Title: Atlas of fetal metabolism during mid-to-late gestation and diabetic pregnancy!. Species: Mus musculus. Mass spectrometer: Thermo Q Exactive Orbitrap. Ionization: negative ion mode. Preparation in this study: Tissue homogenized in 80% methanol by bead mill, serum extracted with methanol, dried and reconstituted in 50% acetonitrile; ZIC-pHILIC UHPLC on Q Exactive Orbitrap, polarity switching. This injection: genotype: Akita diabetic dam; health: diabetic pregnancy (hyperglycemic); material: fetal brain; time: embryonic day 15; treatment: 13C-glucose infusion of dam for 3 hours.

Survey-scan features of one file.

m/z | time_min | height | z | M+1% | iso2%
362.2354 | 1.63 | 5.8e4 | - | - | -
428.1819 | 1.63 | 5.0e4 | - | - | -
283.1910 | 1.63 | 4.4e4 | - | - | -
280.1372 | 1.68 | 2.5e5 | - | - | -
524.2754 | 1.68 | 2.4e5 | - | - | -
226.2161 | 1.68 | 2.2e5 | - | - | -
265.1068 | 1.68 | 1.9e5 | - | - | -
412.1872 | 1.68 | 1.5e5 | - | - | -
280.2937 | 1.68 | 1.3e5 | - | - | -
211.1323 | 1.68 | 1.2e5 | - | - | -
253.1433 | 1.68 | 1.1e5 | - | - | -
619.2859 | 1.68 | 9.8e4 | - | - | -
280.3293 | 1.68 | 9.4e4 | - | - | -
721.3946 | 1.68 | 8.5e4 | - | - | -
568.2657 | 1.68 | 8.2e4 | - | - | -
806.5879 | 1.68 | 6.2e4 | - | - | -
251.2002 | 1.68 | 4.5e4 | - | - | -
436.2810 | 1.73 | 1.9e5 | - | - | -
500.2756 | 1.73 | 1.8e5 | - | - | -
401.1582 | 1.73 | 1.4e5 | - | - | -
326.2320 | 1.73 | 1.3e5 | - | - | -
308.2218 | 1.73 | 1.2e5 | - | - | -
599.3178 | 1.73 | 1.2e5 | - | - | -
580.3227 | 1.73 | 9.7e4 | - | - | -
604.3226 | 1.73 | 9.2e4 | - | - | -
276.2321 | 1.73 | 8.2e4 | - | - | -
199.1326 | 1.73 | 8.1e4 | - | - | -
341.2791 | 1.73 | 7.6e4 | - | - | -
244.1176 | 1.73 | 6.5e4 | - | - | -
778.5578 | 1.73 | 6.3e4 | - | - | -
169.1217 | 1.73 | 5.0e4 | - | - | -
324.2166 | 1.73 | 3.9e4 | - | - | -
155.1059 | 1.78 | 2.0e5 | - | - | -
409.2339 | 1.78 | 1.6e5 | - | - | -
478.2914 | 1.78 | 1.6e5 | - | - | -
343.1895 | 1.78 | 1.2e5 | - | - | -
185.1166 | 1.78 | 9.2e4 | - | - | -
141.0903 | 1.78 | 8.7e4 | - | - | -
372.2735 | 1.78 | 6.6e4 | - | - | -
201.1481 | 1.78 | 5.5e4 | - | - | -
191.0827 | 1.78 | 5.3e4 | - | - | -
540.3275 | 1.78 | 5.1e4 | - | - | -
148.9508 | 1.82 | 2.5e5 | - | - | -
554.3064 | 1.82 | 1.8e5 | - | - | -
171.1010 | 1.82 | 1.7e5 | - | - | -
528.2911 | 1.82 | 1.6e5 | - | - | -
242.1748 | 1.82 | 1.5e5 | - | - | -
143.0696 | 1.82 | 1.3e5 | - | - | -
465.1423 | 1.82 | 8.5e4 | - | - | -
243.1701 | 1.82 | 8.2e4 | - | - | -
285.2053 | 1.82 | 6.9e4 | - | - | -
243.1588 | 1.82 | 6.5e4 | - | - | -
155.0696 | 1.82 | 5.7e4 | - | - | -
437.2649 | 1.82 | 4.8e4 | - | - | -
200.0913 | 1.82 | 4.2e4 | - | - | -
170.1169 | 1.87 | 1.6e5 | - | - | -
232.0675 | 1.87 | 1.1e5 | - | - | -
213.1117 | 1.87 | 6.4e4 | - | - | -
99.0434 | 1.87 | 4.5e4 | - | - | -
253.0706 | 1.87 | 4.3e4 | - | - | -
716.5195 | 1.87 | 4.0e4 | - | - | -
375.0596 | 1.92 | 2.5e5 | - | - | -
188.0371 | 1.92 | 2.0e5 | - | - | -
173.1167 | 1.92 | 1.3e5 | - | - | -
187.1323 | 1.92 | 1.3e5 | - | - | -
903.4590 | 1.92 | 8.4e4 | 2 | 72 | -
229.1543 | 1.92 | 7.9e4 | - | - | -
345.2053 | 1.92 | 5.9e4 | - | - | -
241.1068 | 1.92 | 5.1e4 | - | - | -
197.0803 | 1.92 | 4.7e4 | - | - | -
211.0960 | 1.92 | 4.4e4 | - | - | -
157.0853 | 1.97 | 2.2e5 | - | - | -
164.9763 | 1.97 | 2.0e5 | - | - | -
183.1010 | 1.97 | 1.7e5 | - | - | -
189.1116 | 1.97 | 1.6e5 | - | - | -
199.0961 | 1.97 | 1.1e5 | - | - | -
201.1116 | 1.97 | 9.9e4 | - | - | -
218.0477 | 1.97 | 9.4e4 | - | - | -
182.9543 | 1.97 | 9.2e4 | - | - | -
187.0959 | 1.97 | 8.5e4 | - | - | -
169.0855 | 1.97 | 7.9e4 | - | - | -
185.0802 | 1.97 | 7.7e4 | - | - | -
246.0792 | 1.97 | 7.2e4 | - | - | -
917.4731 | 1.97 | 6.3e4 | - | - | -
175.0959 | 1.97 | 6.2e4 | - | - | -
233.1016 | 1.97 | 6.1e4 | - | - | -
185.0264 | 1.97 | 5.9e4 | - | - | -
127.0747 | 1.97 | 5.9e4 | - | - | -
216.0861 | 1.97 | 5.3e4 | - | - | -
241.1433 | 1.97 | 5.3e4 | - | - | -
227.0912 | 1.97 | 5.2e4 | - | - | -
215.0910 | 1.97 | 5.0e4 | - | - | -
213.0759 | 1.97 | 4.5e4 | - | - | -
170.0806 | 1.97 | 4.5e4 | - | - | -
216.1228 | 1.97 | 4.0e4 | - | - | -
184.0963 | 1.97 | 3.3e4 | - | - | -
172.0962 | 2.02 | 2.4e5 | - | - | -
200.1276 | 2.02 | 1.2e5 | - | - | -
226.1071 | 2.02 | 8.4e4 | - | - | -
299.1123 | 2.02 | 8.0e4 | - | - | -
227.1387 | 2.02 | 7.6e4 | - | - | -
173.0803 | 2.02 | 6.4e4 | - | - | -
159.0646 | 2.02 | 6.2e4 | - | - | -
201.0753 | 2.02 | 5.2e4 | - | - | -
203.0911 | 2.02 | 3.0e4 | - | - | -
145.0489 | 2.07 | 1.3e5 | - | - | -
140.0700 | 2.07 | 8.5e4 | - | - | -
310.1281 | 2.07 | 3.9e4 | - | - | -
138.0179 | 2.07 | 3.3e4 | - | - | -
243.0860 | 2.07 | 3.1e4 | - | - | -
169.0126 | 2.07 | 2.7e4 | - | - | -
182.9964 | 2.07 | 2.6e4 | - | - | -
137.0227 | 2.07 | 2.5e4 | - | - | -
172.9897 | 2.12 | 2.5e5 | - | - | -
184.0598 | 2.12 | 8.3e4 | - | - | -
249.0868 | 2.12 | 2.9e4 | - | - | -
186.1119 | 2.18 | 2.2e5 | 1 | 10 | -
665.2985 | 2.18 | 6.9e4 | 1 | 35 | -
178.0493 | 2.18 | 5.6e4 | - | - | -
206.0208 | 2.18 | 5.6e4 | - | - | -
182.9289 | 2.18 | 3.2e4 | - | - | -
349.1154 | 2.18 | 2.0e4 | - | - | -
229.1432 | 2.18 | 1.6e4 | - | - | -
194.0477 | 2.18 | 1.5e4 | - | - | -
91.0204 | 2.23 | 1.2e5 | - | - | -
237.0900 | 2.23 | 1.1e5 | - | - | -
182.9542 | 2.23 | 9.8e4 | - | - | -
242.0058 | 2.23 | 6.0e4 | - | - | -
116.9268 | 2.23 | 5.8e4 | - | - | -
103.0748 | 2.23 | 2.5e4 | - | - | -
182.8975 | 2.29 | 7.4e4 | - | - | -
149.0260 | 2.29 | 6.1e4 | - | - | -
184.9662 | 2.29 | 5.5e4 | - | - | -
121.0218 | 2.29 | 5.4e4 | - | - | -
231.1336 | 2.29 | 3.8e4 | - | - | -
184.9507 | 2.29 | 3.1e4 | - | - | -
184.8930 | 2.29 | 2.5e4 | - | - | -
165.9959 | 2.29 | 2.0e4 | - | - | -
94.9913 | 2.29 | 1.6e4 | - | - | -
188.0335 | 2.29 | 1.5e4 | - | - | -
121.0425 | 2.34 | 2.5e5 | - | - | -
120.9918 | 2.34 | 1.6e5 | - | - | -
182.9904 | 2.34 | 1.1e5 | - | - | -
121.0314 | 2.34 | 1.0e5 | - | - | -
296.0808 | 2.34 | 8.5e4 | 1 | 16 | -
121.0107 | 2.34 | 7.3e4 | - | - | -
232.1176 | 2.34 | 6.2e4 | - | - | -
118.0492 | 2.34 | 4.9e4 | - | - | -
121.0456 | 2.34 | 4.9e4 | - | - | -
77.0378 | 2.34 | 4.3e4 | - | - | -
121.0084 | 2.34 | 3.6e4 | - | - | -
172.0599 | 2.34 | 3.1e4 | - | - | -
187.0594 | 2.34 | 2.3e4 | - | - | -
206.1382 | 2.34 | 1.7e4 | - | - | -
128.0700 | 2.34 | 1.6e4 | - | - | -
166.0755 | 2.39 | 3.2e4 | - | - | -
184.9298 | 2.39 | 2.8e4 | - | - | -
127.0496 | 2.39 | 2.4e4 | - | - | -
125.0590 | 2.39 | 1.4e4 | - | - | -
121.0126 | 2.44 | 2.1e5 | 1 | 8 | -
188.9847 | 2.44 | 8.2e4 | - | - | -
121.0349 | 2.44 | 3.7e4 | - | - | -
139.0053 | 2.44 | 3.5e4 | - | - | -
99.0071 | 2.44 | 3.4e4 | - | - | -
121.0195 | 2.44 | 3.0e4 | - | - | -
189.0750 | 2.44 | 2.8e4 | - | - | -
275.1025 | 2.44 | 2.3e4 | - | - | -
161.0803 | 2.44 | 1.7e4 | - | - | -
241.0816 | 2.50 | 1.6e5 | 1 | 16 | -
121.0636 | 2.50 | 1.3e5 | - | - | -
146.0264 | 2.50 | 8.8e4 | - | - | -
411.1865 | 2.50 | 3.6e4 | - | - | -
132.8661 | 2.50 | 3.2e4 | - | - | -
277.0583 | 2.50 | 3.2e4 | - | - | -
166.0469 | 2.50 | 1.9e4 | - | - | -
307.1650 | 2.50 | 1.8e4 | - | - | -
126.0543 | 2.50 | 1.7e4 | - | - | -
134.8635 | 2.50 | 1.6e4 | - | - | -
133.0853 | 2.50 | 1.6e4 | - | - | -
200.0017 | 2.50 | 1.4e4 | - | - | -
121.0234 | 2.55 | 1.2e5 | - | - | -
130.9294 | 2.55 | 7.2e4 | - | - | -
123.9004 | 2.55 | 6.6e4 | - | - | -
304.0772 | 2.55 | 5.4e4 | - | - | -
105.9343 | 2.55 | 5.3e4 | - | - | -
114.9346 | 2.55 | 5.1e4 | - | - | -
132.9276 | 2.55 | 3.7e4 | - | - | -
257.0766 | 2.55 | 3.4e4 | - | - | -
215.0457 | 2.55 | 3.1e4 | - | - | -
116.9327 | 2.55 | 2.8e4 | - | - | -
125.8984 | 2.55 | 2.5e4 | - | - | -
166.0452 | 2.55 | 2.0e4 | - | - | -
107.9325 | 2.55 | 1.7e4 | - | - | -
121.0387 | 2.60 | 1.5e5 | - | - | -
182.9424 | 2.60 | 1.6e4 | - | - | -
121.0138 | 2.66 | 2.1e5 | - | - | -
242.9815 | 2.66 | 1.6e5 | - | - | -
210.0062 | 2.66 | 4.2e4 | - | - | -
182.9298 | 2.66 | 3.6e4 | - | - | -
355.0961 | 2.66 | 2.2e4 | - | - | -
127.0384 | 2.66 | 1.5e4 | - | - | -
197.0213 | 2.71 | 6.8e4 | - | - | -
361.0443 | 2.71 | 5.5e4 | - | - | -
377.1403 | 2.71 | 3.9e4 | - | - | -
204.9118 | 2.71 | 2.3e4 | - | - | -
138.9398 | 2.71 | 2.1e4 | - | - | -
206.9483 | 2.71 | 1.9e4 | - | - | -
191.0651 | 2.71 | 1.8e4 | - | - | -
708.6795 | 2.71 | 1.4e4 | - | - | -
151.0496 | 2.76 | 1.4e5 | 1 | 7 | -
206.0452 | 2.76 | 1.3e5 | - | - | -
250.0354 | 2.76 | 1.2e5 | - | - | -
182.9356 | 2.76 | 1.1e5 | - | - | -
188.0548 | 2.76 | 1.0e5 | 1 | 13 | -
121.0410 | 2.76 | 9.7e4 | - | - | -
182.9868 | 2.76 | 9.2e4 | - | - | -
122.9658 | 2.76 | 7.4e4 | - | - | -
188.9378 | 2.76 | 4.6e4 | - | - | -
290.0279 | 2.76 | 3.8e4 | - | - | -
187.1070 | 2.76 | 3.4e4 | - | - | -
166.0290 | 2.76 | 3.2e4 | - | - | -
272.0175 | 2.76 | 2.8e4 | - | - | -
211.0361 | 2.76 | 2.8e4 | - | - | -
343.0617 | 2.76 | 2.6e4 | - | - | -
210.0790 | 2.76 | 2.5e4 | - | - | -
278.1130 | 2.76 | 1.9e4 | - | - | -
143.0108 | 2.76 | 1.4e4 | - | - | -
177.0211 | 2.82 | 1.3e5 | 1 | 10 | -
137.0339 | 2.82 | 3.0e4 | - | - | -
199.0166 | 2.82 | 3.0e4 | - | - | -
312.0097 | 2.82 | 2.7e4 | - | - | -
138.0543 | 2.82 | 2.4e4 | - | - | -
173.9560 | 2.82 | 2.3e4 | - | - | -
228.0499 | 2.82 | 1.8e4 | - | - | -
156.9416 | 2.82 | 1.7e4 | - | - | -
160.0234 | 2.82 | 1.7e4 | - | - | -
266.0093 | 2.82 | 1.6e4 | - | - | -
276.0534 | 2.82 | 1.5e4 | - | - | -
175.0597 | 2.82 | 1.4e4 | - | - | -
258.1448 | 2.82 | 1.4e4 | - | - | -
411.0877 | 2.82 | 1.3e4 | - | - | -
174.9530 | 2.82 | 1.3e4 | - | - | -
113.0339 | 2.87 | 7.0e4 | - | - | -
140.9764 | 2.87 | 3.0e4 | - | - | -
166.1093 | 2.87 | 2.2e4 | - | - | -
228.9304 | 2.87 | 1.9e4 | - | - | -
235.9521 | 2.87 | 1.8e4 | - | - | -
209.0891 | 2.87 | 1.5e4 | - | - | -
217.1178 | 2.93 | 7.8e4 | - | - | -
220.9347 | 2.93 | 3.3e4 | - | - | -
277.1180 | 2.93 | 1.8e4 | - | - | -
232.9234 | 2.93 | 1.8e4 | - | - | -
210.0428 | 2.93 | 1.5e4 | - | - | -
162.0213 | 2.97 | 9.3e4 | - | - | -
116.9578 | 2.97 | 5.6e4 | - | - | -
158.0442 | 2.97 | 5.2e4 | - | - | -
192.0319 | 2.97 | 5.0e4 | - | - | -
119.0697 | 2.97 | 4.8e4 | - | - | -
133.9900 | 2.97 | 4.1e4 | - | - | -
197.9617 | 2.97 | 3.2e4 | - | - | -
230.1381 | 2.97 | 2.7e4 | - | - | -
167.0521 | 2.97 | 2.5e4 | - | - | -
167.0444 | 2.97 | 2.3e4 | - | - | -
284.0874 | 2.97 | 2.0e4 | - | - | -
164.0279 | 2.97 | 1.9e4 | - | - | -
125.8986 | 2.97 | 1.5e4 | - | - | -
290.0617 | 3.03 | 5.2e4 | - | - | -
183.0304 | 3.03 | 4.9e4 | - | - | -
281.0880 | 3.03 | 3.1e4 | - | - | -
160.0961 | 3.03 | 2.8e4 | - | - | -
186.1484 | 3.03 | 2.6e4 | - | - | -
105.0540 | 3.03 | 2.4e4 | - | - | -
263.0427 | 3.03 | 2.2e4 | - | - | -
397.1707 | 3.03 | 1.8e4 | - | - | -
460.1913 | 3.03 | 1.7e4 | - | - | -
255.0963 | 3.03 | 1.4e4 | - | - | -
227.0658 | 3.08 | 1.4e5 | 1 | 13 | -
223.0743 | 3.08 | 5.1e4 | - | - | -
255.0876 | 3.08 | 3.6e4 | - | - | -
218.1331 | 3.08 | 3.4e4 | - | - | -
103.0271 | 3.08 | 2.6e4 | - | - | -
152.0447 | 3.08 | 2.4e4 | - | - | -
462.0914 | 3.08 | 1.9e4 | - | - | -
152.0337 | 3.08 | 1.8e4 | - | - | -
445.0761 | 3.08 | 1.7e4 | - | - | -
103.0417 | 3.08 | 1.6e4 | - | - | -
103.0113 | 3.08 | 1.5e4 | - | - | -
100.0387 | 3.08 | 1.4e4 | - | - | -
186.0389 | 3.08 | 1.4e4 | - | - | -
446.1757 | 3.13 | 1.1e5 | 1 | 25 | -
198.9527 | 3.13 | 7.7e4 | - | - | -
225.9800 | 3.13 | 4.5e4 | - | - | -
149.0451 | 3.13 | 4.2e4 | - | - | -
252.0863 | 3.13 | 3.8e4 | - | - | -
166.0799 | 3.13 | 3.1e4 | - | - | -
163.0699 | 3.19 | 1.6e5 | 1 | 16 | 11
262.0660 | 3.19 | 6.7e4 | - | - | -
243.1337 | 3.19 | 5.5e4 | - | - | -
162.0665 | 3.19 | 5.5e4 | - | - | -
218.1109 | 3.19 | 4.8e4 | - | - | -
309.1111 | 3.19 | 4.4e4 | - | - | -
215.1022 | 3.19 | 3.2e4 | - | - | -
184.9889 | 3.19 | 3.2e4 | - | - | -
111.0070 | 3.19 | 3.1e4 | - | - | -
222.0757 | 3.19 | 3.1e4 | - | - | -
256.0579 | 3.19 | 2.7e4 | - | - | -
310.1143 | 3.19 | 2.6e4 | - | - | -
184.9680 | 3.19 | 1.9e4 | - | - | -
320.8937 | 3.19 | 1.9e4 | - | - | -
218.1198 | 3.19 | 1.5e4 | - | - | -
256.0759 | 3.19 | 1.4e4 | - | - | -
103.0348 | 3.19 | 1.4e4 | - | - | -
218.1393 | 3.24 | 6.1e4 | - | - | -
436.1121 | 3.24 | 4.8e4 | - | - | -
146.0804 | 3.24 | 4.6e4 | - | - | -
298.9120 | 3.24 | 4.1e4 | - | - | -
254.0788 | 3.24 | 3.8e4 | - | - | -
459.1938 | 3.24 | 3.3e4 | - | - | -
184.9512 | 3.24 | 3.0e4 | - | - | -
182.0446 | 3.24 | 2.8e4 | - | - | -
382.1805 | 3.24 | 1.7e4 | - | - | -
261.1484 | 3.24 | 1.4e4 | - | - | -
281.0976 | 3.29 | 2.1e5 | 1 | 10 | -
429.1889 | 3.29 | 9.4e4 | 1 | 17 | -
182.9325 | 3.29 | 7.6e4 | - | - | -
163.0165 | 3.29 | 7.1e4 | - | - | -
218.1358 | 3.29 | 6.5e4 | - | - | -
218.0639 | 3.29 | 5.3e4 | - | - | -
276.9302 | 3.29 | 4.4e4 | - | - | -
259.0130 | 3.29 | 4.1e4 | - | - | -
179.0334 | 3.29 | 3.2e4 | - | - | -
445.1976 | 3.29 | 2.9e4 | - | - | -
218.1161 | 3.29 | 2.4e4 | - | - | -
171.0759 | 3.29 | 2.1e4 | - | - | -
136.0057 | 3.29 | 1.8e4 | - | - | -
438.1093 | 3.29 | 1.7e4 | - | - | -
346.0478 | 3.29 | 1.6e4 | - | - | -
470.0064 | 3.29 | 1.4e4 | - | - | -
103.0660 | 3.29 | 1.4e4 | - | - | -
422.0344 | 3.29 | 1.4e4 | - | - | -
240.0839 | 3.35 | 2.6e5 | 1 | 10 | -
392.0668 | 3.35 | 1.6e5 | 1 | 16 | -
322.0753 | 3.35 | 1.0e5 | 1 | 11 | -
400.0523 | 3.35 | 8.9e4 | 1 | 18 | -
215.0660 | 3.35 | 5.9e4 | - | - | -
132.0108 | 3.35 | 5.5e4 | - | - | -
456.2330 | 3.35 | 4.0e4 | - | - | -
451.1710 | 3.35 | 3.8e4 | - | - | -
336.8969 | 3.35 | 2.8e4 | - | - | -
266.0881 | 3.35 | 2.0e4 | - | - | -
86.0231 | 3.35 | 1.9e4 | - | - | -
237.0538 | 3.35 | 1.8e4 | - | - | -
314.1344 | 3.35 | 1.8e4 | - | - | -
244.0984 | 3.35 | 1.7e4 | - | - | -
261.0425 | 3.35 | 1.6e4 | - | - | -
278.0399 | 3.35 | 1.5e4 | - | - | -
71.0482 | 3.35 | 1.4e4 | - | - | -
90.0172 | 3.40 | 1.4e5 | - | - | -
218.0676 | 3.40 | 7.9e4 | - | - | -
212.0007 | 3.40 | 7.6e4 | - | - | -
258.9197 | 3.40 | 5.1e4 | - | - | -
202.0706 | 3.40 | 3.3e4 | - | - | -
321.0791 | 3.40 | 3.1e4 | - | - | -
219.0996 | 3.40 | 2.8e4 | - | - | -
194.9044 | 3.40 | 2.8e4 | - | - | -
208.0271 | 3.40 | 2.7e4 | - | - | -
399.0561 | 3.40 | 2.6e4 | - | - | -
218.0755 | 3.40 | 2.0e4 | - | - | -
218.0811 | 3.40 | 2.0e4 | - | - | -
138.9858 | 3.40 | 1.9e4 | - | - | -
216.0693 | 3.40 | 1.6e4 | - | - | -
88.0388 | 3.45 | 8.3e4 | - | - | -
180.0399 | 3.45 | 6.2e4 | - | - | -
218.0909 | 3.45 | 6.2e4 | - | - | -
182.9959 | 3.45 | 2.8e4 | - | - | -
218.0191 | 3.45 | 2.3e4 | - | - | -
344.1445 | 3.45 | 2.0e4 | - | - | -
218.1456 | 3.45 | 1.9e4 | - | - | -
236.0033 | 3.45 | 1.5e4 | - | - | -
218.0579 | 3.45 | 1.4e4 | - | - | -
182.9874 | 3.51 | 9.5e4 | - | - | -
180.0321 | 3.51 | 8.6e4 | - | - | -
409.1808 | 3.51 | 5.9e4 | 1 | 24 | -
256.0925 | 3.51 | 4.7e4 | - | - | -
218.0155 | 3.51 | 3.7e4 | - | - | -
218.0878 | 3.51 | 2.1e4 | - | - | -
412.1909 | 3.51 | 2.1e4 | - | - | -
221.0286 | 3.51 | 2.1e4 | - | - | -
165.0542 | 3.51 | 1.5e4 | - | - | -
144.0284 | 3.56 | 6.6e4 | - | - | -
218.1869 | 3.56 | 4.7e4 | - | - | -
166.0290 | 3.56 | 3.3e4 | - | - | -
167.0138 | 3.56 | 2.2e4 | - | - | -
407.0131 | 3.56 | 1.4e4 | - | - | -
164.0006 | 3.61 | 2.2e5 | - | - | -
408.1127 | 3.61 | 1.3e5 | 1 | 18 | -
110.9740 | 3.61 | 1.1e5 | - | - | -
133.0593 | 3.61 | 4.9e4 | - | - | -
182.8986 | 3.61 | 4.8e4 | - | - | -
370.9532 | 3.61 | 3.7e4 | - | - | -
